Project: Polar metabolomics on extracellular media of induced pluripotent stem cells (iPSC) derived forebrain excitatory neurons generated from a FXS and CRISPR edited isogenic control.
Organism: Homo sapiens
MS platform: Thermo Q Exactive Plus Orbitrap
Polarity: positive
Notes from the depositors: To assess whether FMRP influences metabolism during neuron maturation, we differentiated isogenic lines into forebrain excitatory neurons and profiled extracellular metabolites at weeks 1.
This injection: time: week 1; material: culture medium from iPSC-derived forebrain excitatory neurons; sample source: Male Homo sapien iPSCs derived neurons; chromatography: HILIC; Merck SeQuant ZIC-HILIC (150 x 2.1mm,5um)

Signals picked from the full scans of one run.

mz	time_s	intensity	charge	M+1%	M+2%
173.092	435	1.6e5	-	-	-
146.980	435	1.6e5	-	-	-
162.133	435	1.6e5	-	-	-
118.082	435	1.2e5	-	-	-
333.169	435	9.0e4	-	-	-
138.091	435	7.2e4	-	-	-
183.160	435	6.4e4	-	-	-
122.006	435	6.2e4	-	-	-
197.008	435	5.2e4	-	-	-
85.029	435	3.3e4	-	-	-
144.982	436	3.7e5	-	-	-
156.991	436	2.3e5	-	-	-
103.039	436	1.9e5	-	-	-
125.038	436	1.4e5	-	-	-
85.077	436	1.3e5	-	-	-
89.108	436	9.3e4	-	-	-
157.988	436	7.5e4	-	-	-
137.984	436	5.5e4	-	-	-
202.922	436	5.4e4	-	-	-
115.964	436	5.4e4	-	-	-
212.033	436	5.4e4	-	-	-
187.144	436	3.9e4	-	-	-
98.072	438	4.6e5	-	-	-
163.110	438	3.9e5	-	-	-
102.092	438	3.3e5	-	-	-
224.113	438	2.0e5	-	-	-
120.091	438	9.9e4	-	-	-
192.138	438	8.7e4	-	-	-
137.107	438	6.9e4	-	-	-
114.128	438	6.6e4	-	-	-
107.049	438	6.4e4	-	-	-
163.086	438	5.0e4	-	-	-
168.149	438	4.4e4	-	-	-
109.101	438	3.8e4	-	-	-
156.981	438	3.6e4	-	-	-
211.144	438	3.5e4	-	-	-
107.061	439	4.5e5	-	-	-
172.097	439	4.1e5	1	12	-
129.102	439	2.6e5	-	-	-
87.092	439	1.4e5	-	-	-
163.098	439	8.6e4	-	-	-
128.107	439	7.3e4	-	-	-
120.972	439	7.3e4	-	-	-
186.944	439	6.8e4	-	-	-
136.950	439	5.3e4	-	-	-
164.082	439	5.2e4	-	-	-
133.101	439	4.4e4	-	-	-
317.044	439	4.0e4	-	-	-
166.046	439	3.1e4	-	-	-
97.992	441	3.0e5	-	-	-
160.133	441	1.1e5	-	-	-
200.068	441	9.4e4	-	-	-
134.071	441	9.1e4	-	-	-
315.048	441	8.6e4	-	-	-
126.103	441	7.9e4	-	-	-
166.134	441	6.7e4	-	-	-
210.017	441	6.6e4	-	-	-
144.927	441	6.1e4	-	-	-
140.107	441	6.1e4	-	-	-
180.044	441	6.0e4	-	-	-
124.076	441	5.6e4	-	-	-
175.086	441	5.0e4	-	-	-
326.090	441	4.3e4	-	-	-
110.097	441	4.2e4	-	-	-
188.035	442	1.3e5	-	-	-
141.051	442	1.2e5	-	-	-
147.022	442	8.8e4	-	-	-
162.130	442	7.7e4	-	-	-
150.103	442	7.3e4	-	-	-
203.052	442	6.5e4	-	-	-
243.108	442	6.1e4	-	-	-
163.123	442	5.7e4	-	-	-
72.045	442	5.5e4	-	-	-
184.181	442	4.6e4	-	-	-
112.112	442	4.0e4	-	-	-
149.027	444	1.1e5	-	-	-
170.065	444	5.4e4	-	-	-
200.165	444	5.1e4	-	-	-
181.108	444	4.0e4	-	-	-
154.061	444	3.7e4	-	-	-
185.092	444	3.3e4	-	-	-
73.077	445	4.0e5	-	-	-
213.123	445	1.4e5	-	-	-
149.082	445	8.0e4	-	-	-
284.197	445	7.9e4	-	-	-
428.275	445	7.4e4	-	-	-
288.192	445	4.1e4	-	-	-
171.138	445	3.1e4	-	-	-
199.083	447	4.4e5	-	-	-
145.134	447	3.7e5	-	-	-
116.107	447	2.9e5	-	-	-
140.082	447	2.0e5	-	-	-
292.035	447	7.2e4	-	-	-
118.093	447	6.0e4	-	-	-
168.113	447	5.7e4	-	-	-
197.129	447	4.7e4	-	-	-
112.059	447	4.4e4	-	-	-
178.098	447	4.0e4	-	-	-
152.107	447	3.7e4	-	-	-
156.984	448	2.2e5	-	-	-
118.091	448	1.2e5	-	-	-
182.056	448	6.8e4	-	-	-
167.093	448	6.5e4	-	-	-
240.086	448	5.2e4	-	-	-
149.060	448	4.7e4	-	-	-
186.149	448	4.3e4	-	-	-
150.128	448	4.2e4	-	-	-
150.066	448	3.9e4	-	-	-
206.067	448	3.4e4	-	-	-
147.085	448	3.2e4	-	-	-
80.948	449	1.9e5	-	-	-
82.945	449	7.9e4	-	-	-
183.149	449	5.1e4	-	-	-
111.092	451	4.2e5	-	-	-
113.071	451	4.1e5	-	-	-
124.087	451	3.5e5	-	-	-
181.061	451	3.3e5	-	-	-
144.102	451	2.4e5	-	-	-
99.092	451	9.9e4	-	-	-
182.033	451	9.9e4	-	-	-
200.007	451	9.2e4	-	-	-
203.103	451	8.8e4	-	-	-
383.217	451	8.6e4	-	-	-
172.060	451	5.6e4	-	-	-
353.207	451	5.2e4	-	-	-
144.113	451	4.6e4	-	-	-
166.123	451	4.5e4	-	-	-
198.965	451	4.4e4	-	-	-
164.093	451	4.0e4	-	-	-
245.149	451	3.7e4	-	-	-
199.108	451	3.3e4	-	-	-
102.128	452	1.8e5	-	-	-
319.093	452	1.7e5	-	-	-
141.066	452	1.2e5	-	-	-
365.207	452	9.4e4	-	-	-
96.064	452	7.3e4	-	-	-
341.075	452	7.2e4	-	-	-
308.134	452	4.2e4	-	-	-
148.116	452	3.5e4	-	-	-
237.164	452	3.4e4	-	-	-
175.090	452	3.1e4	-	-	-
194.137	452	2.8e4	-	-	-
110.072	454	3.7e5	-	-	-
169.074	454	1.5e5	-	-	-
316.100	454	1.0e5	-	-	-
313.176	454	8.5e4	-	-	-
212.128	454	8.3e4	-	-	-
338.082	454	5.0e4	-	-	-
133.079	454	4.7e4	-	-	-
140.107	454	3.3e4	-	-	-
71.069	455	4.5e5	-	-	-
117.068	455	3.4e5	-	-	-
121.087	455	1.7e5	-	-	-
205.097	455	1.7e5	-	-	-
150.058	455	1.3e5	-	-	-
155.154	455	1.3e5	-	-	-
143.118	455	8.1e4	-	-	-
402.148	455	7.2e4	-	-	-
187.108	455	6.3e4	-	-	-
236.164	455	5.5e4	-	-	-
131.082	455	4.9e4	-	-	-
75.056	455	4.9e4	-	-	-
101.060	455	4.8e4	-	-	-
144.138	455	3.8e4	-	-	-
215.158	455	3.6e4	-	-	-
203.184	455	3.3e4	-	-	-
214.107	455	2.9e4	-	-	-
380.166	457	4.3e5	1	22	-
258.097	457	9.4e4	-	-	-
230.102	457	8.2e4	-	-	-
174.994	457	6.7e4	-	-	-
175.144	457	6.4e4	-	-	-
166.061	457	4.8e4	-	-	-
149.096	457	4.5e4	-	-	-
214.943	457	4.3e4	-	-	-
183.078	457	4.1e4	-	-	-
208.170	457	3.0e4	-	-	-
248.113	458	2.1e5	-	-	-
226.107	458	5.0e4	-	-	-
188.092	458	4.6e4	-	-	-
497.060	458	4.6e4	-	-	-
212.139	458	2.7e4	-	-	-
446.054	460	8.4e4	-	-	-
177.043	460	5.8e4	-	-	-
179.040	460	4.5e4	-	-	-
336.053	460	4.2e4	-	-	-
122.060	460	4.0e4	-	-	-
272.186	460	2.9e4	-	-	-
156.984	461	3.0e5	-	-	-
198.011	461	2.0e5	-	-	-
120.056	461	1.9e5	-	-	-
713.067	461	9.8e4	-	-	-
196.097	461	8.7e4	-	-	-
183.086	461	8.5e4	-	-	-
711.070	461	8.3e4	-	-	-
340.047	461	8.2e4	-	-	-
129.055	461	7.7e4	-	-	-
175.079	461	7.6e4	-	-	-
180.087	461	7.6e4	-	-	-
165.076	461	7.0e4	-	-	-
